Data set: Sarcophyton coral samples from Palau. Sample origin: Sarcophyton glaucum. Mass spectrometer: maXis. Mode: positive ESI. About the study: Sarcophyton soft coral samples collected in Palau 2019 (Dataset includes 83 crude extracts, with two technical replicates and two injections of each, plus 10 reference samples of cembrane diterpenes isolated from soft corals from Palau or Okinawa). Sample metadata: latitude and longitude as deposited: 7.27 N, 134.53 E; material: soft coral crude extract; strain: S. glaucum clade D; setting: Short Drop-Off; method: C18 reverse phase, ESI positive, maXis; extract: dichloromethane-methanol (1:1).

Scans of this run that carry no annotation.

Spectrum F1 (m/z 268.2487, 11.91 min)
81.0355 10
83.0512 12
95.0579 7
97.0706 8
114.1010 16
158.1642 11
184.1842 8
186.1987 37
226.2348 100
266.1729 8
268.2483 24

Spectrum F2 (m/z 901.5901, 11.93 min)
531.2358 11
559.2323 8
563.2632 20
564.2625 12
591.2591 84
592.2604 37
607.2579 9
622.2791 28
623.2871 85
624.2906 34
625.2914 14
869.5599 19
899.6967 13
901.5888 100

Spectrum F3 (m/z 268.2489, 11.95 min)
95.0524 12
109.0711 12
133.0728 12
161.8117 10
184.1841 12
186.1991 69
226.2353 100

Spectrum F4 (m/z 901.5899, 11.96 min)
531.2377 11
559.2325 6
563.2644 23
564.2679 7
591.2591 95
592.2615 40
593.2632 9
607.2593 6
622.2767 22
623.2839 84
624.2891 33
625.2923 7
869.5652 17
901.5911 100

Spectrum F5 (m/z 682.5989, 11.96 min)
84.9944 18
123.0886 4
144.0760 4
257.2355 3
269.1605 3
339.2426 5
367.2752 10
426.3504 3
615.5455 4
617.5175 9
618.5256 4
679.5676 17
680.5803 41
682.5995 100

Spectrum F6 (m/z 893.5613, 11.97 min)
539.2397 100
540.2424 38
541.2431 13
569.2648 5
571.2491 9
612.2556 16
613.2646 16
614.2647 10
615.2581 44
616.2607 15
763.5157 13
764.5158 8
891.5725 16
893.5636 52

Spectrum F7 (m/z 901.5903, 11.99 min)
531.2360 12
559.2327 9
563.2628 27
564.2650 13
591.2607 100
592.2638 36
593.2688 6
622.2798 23
623.2856 73
624.2900 30
625.2951 8
869.5634 11
870.5650 11
901.5895 79

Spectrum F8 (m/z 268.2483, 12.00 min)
69.0302 8
119.0574 9
137.1053 10
186.1996 100
187.2087 8
224.2162 11
226.2342 96
227.2390 26
268.2464 29

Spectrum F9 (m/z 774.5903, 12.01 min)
104.0756 21
120.9366 4
132.0745 9
163.9830 11
307.2870 4
633.5253 8
634.5273 3
731.5016 16
732.5090 6
733.5023 3
771.6132 11
772.5751 21
773.0770 4
774.5914 100

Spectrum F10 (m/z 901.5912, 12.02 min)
531.2385 10
559.2343 6
563.2660 26
564.2655 13
591.2605 89
592.2631 50
593.2648 8
622.2776 25
623.2858 80
624.2885 37
625.2936 7
869.5626 16
870.5677 13
901.5906 100

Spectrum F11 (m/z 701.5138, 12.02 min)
84.9928 3
149.1058 2
293.1226 100
294.1263 16
295.1300 2
317.1612 5
321.1557 2
383.3617 2
446.3188 6
448.3355 2
644.5624 2
698.5975 3
699.5421 5
701.5153 98

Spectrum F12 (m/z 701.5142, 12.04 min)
161.1067 1
293.1225 100
294.1260 18
295.1262 2
317.1590 3
383.3551 2
444.3006 1
446.3216 3
447.3257 1
644.5620 2
645.5007 1
698.6048 2
699.5383 4
701.5135 96

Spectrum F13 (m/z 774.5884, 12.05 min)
104.0756 22
120.9371 6
132.0743 7
163.9842 14
307.2851 4
463.2137 4
633.5245 9
731.5024 24
732.5022 8
733.5057 3
771.6130 12
772.5782 19
773.0724 7
774.5915 100

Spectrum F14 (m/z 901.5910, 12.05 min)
531.2385 6
559.2337 6
563.2651 22
564.2711 10
591.2585 51
592.2621 23
622.2759 16
623.2881 62
624.2889 30
625.2888 8
627.2359 6
869.5679 11
899.6865 7
901.5898 100

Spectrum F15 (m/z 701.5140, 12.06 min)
84.9946 1
161.1085 1
293.1224 100
294.1260 15
295.1287 1
317.1626 2
446.3191 2
644.5671 1
699.5383 3
701.5135 87

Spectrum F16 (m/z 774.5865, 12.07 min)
104.0759 16
120.9377 6
132.0741 6
163.9846 16
307.2870 6
463.2156 7
633.5248 11
634.5257 6
731.5016 21
732.5076 12
771.6143 10
772.5744 18
773.0787 5
774.5903 100

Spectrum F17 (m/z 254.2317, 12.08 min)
81.0371 6
95.0525 9
97.0708 11
125.0309 5
128.1139 6
137.1058 7
140.1194 6
142.1355 10
201.0709 6
212.2173 100
213.2195 6
254.2345 24

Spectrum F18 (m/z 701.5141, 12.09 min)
133.0746 2
147.0916 1
161.1095 2
255.1940 2
293.1224 100
294.1259 12
295.1247 2
317.1606 5
359.2844 2
446.3213 6
644.5668 2
698.5551 2
699.5316 9
701.5148 88

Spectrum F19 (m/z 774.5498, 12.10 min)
104.0754 40
120.9369 27
132.0741 22
145.9728 12
163.9843 64
307.2872 16
463.2149 22
633.5240 35
634.5259 17
731.5004 100
732.5055 42
733.5073 15
771.6192 21
772.5770 42

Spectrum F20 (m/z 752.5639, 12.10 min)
119.0559 6
147.0908 7
203.1581 13
269.2114 7
294.3008 7
307.2887 10
349.1867 7
361.2633 100
362.2685 28
392.2855 36
393.2874 12
611.5374 9
749.5815 15
750.5858 9

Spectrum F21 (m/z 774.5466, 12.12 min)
104.0762 36
120.9374 30
132.0739 14
145.9713 10
163.9846 89
307.2871 22
463.2163 31
633.5214 41
634.5262 24
731.5007 100
732.5062 58
733.5079 13
771.6231 15
772.5770 25

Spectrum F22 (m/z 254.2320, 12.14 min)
97.0692 10
109.0711 10
210.2011 6
212.2179 100
213.2162 5
254.2318 20

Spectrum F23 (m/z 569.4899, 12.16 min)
149.1049 2
175.1230 2
253.1988 2
264.2543 2
281.2776 2
282.2654 6
283.2694 5
310.2970 4
311.3050 5
383.3549 2
566.6191 3
567.3499 2
567.6245 2
569.4890 100

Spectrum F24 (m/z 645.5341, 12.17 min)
264.2533 84
265.2563 17
280.2493 34
281.2523 7
500.4794 8
502.4951 99
503.4986 41
504.5022 8
518.4915 9
520.5058 100
521.5090 39
522.5137 7
627.5220 6
642.5573 10

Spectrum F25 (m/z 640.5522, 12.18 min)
84.9945 12
177.1411 5
195.1536 7
262.2387 5
264.2536 19
280.2489 7
297.1931 21
298.1961 4
500.4785 6
502.4951 25
518.4896 6
520.5063 22
638.5360 5
640.5516 100

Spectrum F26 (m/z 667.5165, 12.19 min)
129.9755 16
147.9878 92
148.9907 4
540.4734 7
542.4890 76
543.4948 28
544.4956 4
558.4843 6
560.5008 80
561.5032 35
562.5076 6
664.5458 4
665.4986 9
667.5166 100

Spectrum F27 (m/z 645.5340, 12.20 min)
121.0721 5
262.2381 7
264.2536 88
265.2563 19
280.2496 34
281.2530 7
500.4784 10
502.4950 100
503.4983 35
504.5013 5
518.4907 10
520.5062 95
521.5093 37
522.5124 8

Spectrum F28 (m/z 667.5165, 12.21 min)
101.9400 4
129.9751 19
147.9876 96
226.9328 8
540.4741 9
542.4880 69
543.4935 28
544.4954 6
558.4835 10
560.5007 83
561.5031 33
562.5051 6
665.4997 10
667.5168 100

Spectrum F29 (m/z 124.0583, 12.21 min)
65.9973 3
79.0195 7
83.0260 28
106.0356 4
107.0307 15
108.0341 3
122.0666 9
124.0581 100

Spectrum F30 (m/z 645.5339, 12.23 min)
262.2372 9
264.2530 80
265.2569 15
280.2494 31
281.2529 7
500.4798 11
501.4809 5
502.4949 91
503.4983 35
504.5016 6
518.4894 13
520.5057 100
521.5092 36
522.5137 7

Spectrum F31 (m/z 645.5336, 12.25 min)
262.2378 12
264.2534 88
265.2562 19
280.2495 36
281.2529 7
500.4794 17
501.4821 7
502.4951 100
503.4982 37
504.5018 8
518.4904 17
520.5060 94
521.5092 38
522.5131 8

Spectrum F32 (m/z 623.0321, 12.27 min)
269.9215 5
289.9300 5
331.9407 10
351.9498 6
393.9620 17
413.9703 11
415.9647 12
455.9820 17
475.9888 18
477.9845 31
540.0036 77
541.0047 10
558.0153 25
623.0325 100

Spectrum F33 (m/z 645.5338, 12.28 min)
262.2378 14
264.2536 89
265.2556 17
280.2495 35
281.2517 9
500.4792 17
502.4951 100
503.4980 38
504.5022 6
518.4907 21
519.4948 7
520.5053 92
521.5094 36
522.5144 7

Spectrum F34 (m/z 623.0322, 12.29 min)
289.9291 5
331.9418 11
351.9505 8
393.9634 17
413.9697 10
415.9663 13
455.9823 14
457.9798 5
475.9889 16
477.9844 28
540.0043 80
541.0042 9
558.0145 26
623.0308 100

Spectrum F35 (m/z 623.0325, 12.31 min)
289.9301 6
331.9413 9
351.9511 8
393.9638 22
413.9703 13
415.9640 13
455.9822 18
457.9799 6
475.9889 21
477.9842 35
540.0036 92
541.0070 10
558.0145 32
623.0320 100

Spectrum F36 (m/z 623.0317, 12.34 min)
289.9289 7
331.9426 10
351.9500 7
393.9622 20
413.9694 15
415.9664 12
455.9824 17
457.9770 6
475.9886 20
477.9853 33
540.0038 88
541.0072 10
558.0154 30
623.0319 100

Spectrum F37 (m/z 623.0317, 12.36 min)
289.9298 6
331.9427 9
351.9490 7
393.9614 19
413.9703 12
415.9659 12
455.9815 15
457.9773 6
475.9880 17
477.9836 33
540.0036 79
541.0063 9
558.0157 27
623.0309 100

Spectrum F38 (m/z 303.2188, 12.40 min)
93.0375 43
95.0173 43
95.0530 44
105.0391 54
107.0549 59
109.0339 49
119.0561 64
121.0736 43
145.0746 53
149.0703 45
159.0924 47
163.0872 100
175.0892 52
303.2211 47

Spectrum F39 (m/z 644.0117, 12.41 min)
262.2373 23
264.2532 71
280.2488 48
325.2033 23
327.2175 19
341.1974 15
387.1781 16
500.4839 20
502.4937 94
503.4973 39
518.4885 17
520.5071 100
521.5084 38
644.0143 52

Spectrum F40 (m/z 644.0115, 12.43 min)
250.9272 15
264.2531 75
265.2571 27
280.2481 29
325.2073 14
327.2127 23
341.1963 31
500.4776 17
502.4952 100
503.4991 41
520.5056 96
521.5070 20
602.0159 14
644.0092 54

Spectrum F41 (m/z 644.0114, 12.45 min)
214.8959 13
264.2549 48
280.2500 18
325.2038 36
327.2179 38
339.1814 19
341.1959 19
342.1972 16
359.1820 11
502.4958 41
503.4928 25
520.5073 46
521.5086 26
644.0143 100

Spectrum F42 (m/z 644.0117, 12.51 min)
248.8851 8
264.2504 11
280.2500 12
323.1956 11
325.2046 46
326.2044 11
327.2160 44
339.1828 27
341.1971 47
343.2087 12
354.8852 11
502.4933 24
520.5079 13
644.0099 100
